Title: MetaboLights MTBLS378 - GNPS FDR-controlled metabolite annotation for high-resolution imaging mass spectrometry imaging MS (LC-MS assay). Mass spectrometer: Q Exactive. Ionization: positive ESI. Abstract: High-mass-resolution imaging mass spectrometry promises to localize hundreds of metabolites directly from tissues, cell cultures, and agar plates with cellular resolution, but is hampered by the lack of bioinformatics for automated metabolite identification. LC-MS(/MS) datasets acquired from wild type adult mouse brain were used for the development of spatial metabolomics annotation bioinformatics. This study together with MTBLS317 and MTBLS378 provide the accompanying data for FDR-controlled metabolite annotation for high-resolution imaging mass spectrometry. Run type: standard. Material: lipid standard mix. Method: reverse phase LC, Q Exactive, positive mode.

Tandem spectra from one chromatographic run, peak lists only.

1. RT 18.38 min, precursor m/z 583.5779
(520.5086 100); (264.2687 91); (521.5128 44); (184.0732 33); (265.2729 16); (502.4953 16); (322.2473 5); (503.5006 4); (512.8068 4); (565.5308 4)

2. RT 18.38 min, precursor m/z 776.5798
(184.0735 100); (76.0765 69); (58.0660 17); (185.0775 6); (603.5327 6); (355.0698 4)

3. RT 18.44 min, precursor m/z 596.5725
(59.0613 100); (70.9306 18); (184.0731 12)

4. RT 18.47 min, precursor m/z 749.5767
(184.0735 100); (606.5428 21); (87.0922 18); (616.4991 4)

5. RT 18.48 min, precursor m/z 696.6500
(696.6503 100); (311.2946 79); (184.0734 25); (71.1058 14); (567.3227 3); (311.3289 3)

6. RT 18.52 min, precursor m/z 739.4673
(184.0735 100); (71.0556 31); (739.4688 26); (136.9398 19); (76.0764 15); (74.0972 9); (475.2151 6)

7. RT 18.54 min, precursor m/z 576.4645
(143.0163 100); (329.2147 60); (60.0817 35); (70.9868 30); (195.1237 23); (184.0740 13); (115.0218 10); (62.0608 10); (55.0189 10); (70.9825 6); (161.0271 5); (89.0065 4); (515.4134 4)

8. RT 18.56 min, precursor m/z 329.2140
(143.0161 100); (55.0188 49); (71.0455 42); (115.0216 29); (89.0064 22)

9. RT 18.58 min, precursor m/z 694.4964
(663.4540 100); (607.3915 77); (551.3290 25); (184.0736 13); (71.0054 12)

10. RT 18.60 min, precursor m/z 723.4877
(625.5166 100); (723.4938 43); (603.5347 42); (120.9664 18); (60.0808 7); (184.0734 6); (59.0604 5)

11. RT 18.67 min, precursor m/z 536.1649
(299.0618 100); (415.0363 32); (503.1080 25); (280.2636 21); (167.0554 15); (281.0509 13); (359.0281 11); (256.2630 9); (518.4924 8); (239.0952 8); (149.0451 7); (298.2705 5); (223.0643 4); (519.1376 4)

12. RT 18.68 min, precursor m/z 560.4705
(184.0737 100); (143.0165 96); (255.2316 45); (283.2642 36); (250.1338 29); (550.3751 26); (391.4669 26); (146.1848 24); (158.9372 23); (66.0536 22)

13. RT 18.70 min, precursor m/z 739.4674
(184.0734 100); (71.0803 33); (739.4722 31); (136.9400 28); (641.4929 14); (76.0765 11); (475.2139 10); (185.0779 9); (723.9687 5); (603.5324 4)

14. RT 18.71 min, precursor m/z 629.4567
(449.3049 100); (184.0736 21); (555.3868 17); (317.2481 17); (71.0181 15); (71.0136 15); (349.2753 10)

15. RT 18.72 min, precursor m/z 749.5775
(184.0735 100); (87.0923 81); (606.5441 40); (604.5346 12); (634.5746 11); (723.9403 5); (185.0768 5); (85.0765 4)

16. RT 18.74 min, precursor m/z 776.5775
(76.0765 100); (184.0734 63); (58.0660 22); (603.5360 8)

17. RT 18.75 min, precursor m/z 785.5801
(184.0734 100); (185.0771 15); (71.0173 11); (85.0768 6); (186.0782 6)

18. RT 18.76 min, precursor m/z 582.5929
(537.5362 100); (184.0736 77); (299.3063 40); (281.2958 36); (282.2798 12); (280.2642 11); (281.2676 9); (519.5014 4)

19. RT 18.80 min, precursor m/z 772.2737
(184.0735 100); (239.0951 30); (295.1027 18); (369.1238 14); (221.0855 11); (225.0431 4); (299.0619 4)

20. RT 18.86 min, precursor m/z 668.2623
(369.1228 100); (371.1017 77); (355.0702 73); (223.0638 69); (299.0623 36); (71.0813 35); (184.0737 30); (429.0895 28); (297.0837 20); (295.1035 18); (445.1219 18); (239.0949 12); (71.0773 8); (167.0556 7); (209.1046 4)

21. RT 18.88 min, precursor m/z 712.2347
(184.0733 100); (355.0695 25); (680.5721 21); (76.0765 9); (301.9816 6); (167.9139 6); (249.8937 5)

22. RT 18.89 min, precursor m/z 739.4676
(184.0735 100); (739.4717 35); (136.9403 31); (71.0773 21); (71.0729 16); (475.2147 13); (641.4917 11); (185.0774 11); (603.5325 5); (76.0767 5)

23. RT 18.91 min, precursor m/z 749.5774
(184.0735 100); (87.0922 43); (606.5461 37); (604.5325 13); (185.0775 6); (605.5408 5); (83.0612 5); (634.2383 4); (724.0678 4)

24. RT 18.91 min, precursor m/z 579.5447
(534.4891 100); (308.2587 79); (299.2777 68); (298.2744 66); (341.3250 60); (296.2585 57); (340.3213 38); (278.2479 35); (280.2630 34); (281.2673 31); (323.3137 25); (322.2753 18); (519.4993 18); (60.0453 15); (322.3112 15); (184.0745 11); (239.2379 4)

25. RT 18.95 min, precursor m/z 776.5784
(76.0765 100); (184.0736 57); (58.0661 20); (603.5350 7)

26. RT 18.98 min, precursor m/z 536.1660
(299.0618 100); (415.0367 28); (503.1074 22); (280.2637 19); (281.0513 16); (167.0555 13); (359.0289 12); (149.0448 7); (239.0961 7); (518.4923 5); (72.0882 5); (223.0648 5); (184.0737 4)

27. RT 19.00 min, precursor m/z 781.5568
(184.0735 100); (722.5473 23); (185.0770 10); (598.5529 6); (86.0972 5)

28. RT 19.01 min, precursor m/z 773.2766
(184.0735 100); (239.0951 26); (370.1242 17); (295.1036 17); (221.0844 7); (299.0626 7); (240.0966 7); (723.8690 7); (296.1051 7); (369.1235 6); (185.0769 5); (111.0924 5); (225.0434 5)

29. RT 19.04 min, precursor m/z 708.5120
(663.4542 100); (607.3914 77); (551.3286 23); (184.0736 18); (71.0102 7)

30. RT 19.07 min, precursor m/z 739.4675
(184.0735 100); (71.0719 35); (739.4705 29); (136.9401 25); (71.0679 8); (475.2142 6); (603.5342 5); (641.4996 5); (723.9937 5); (185.0763 5); (518.3046 4)
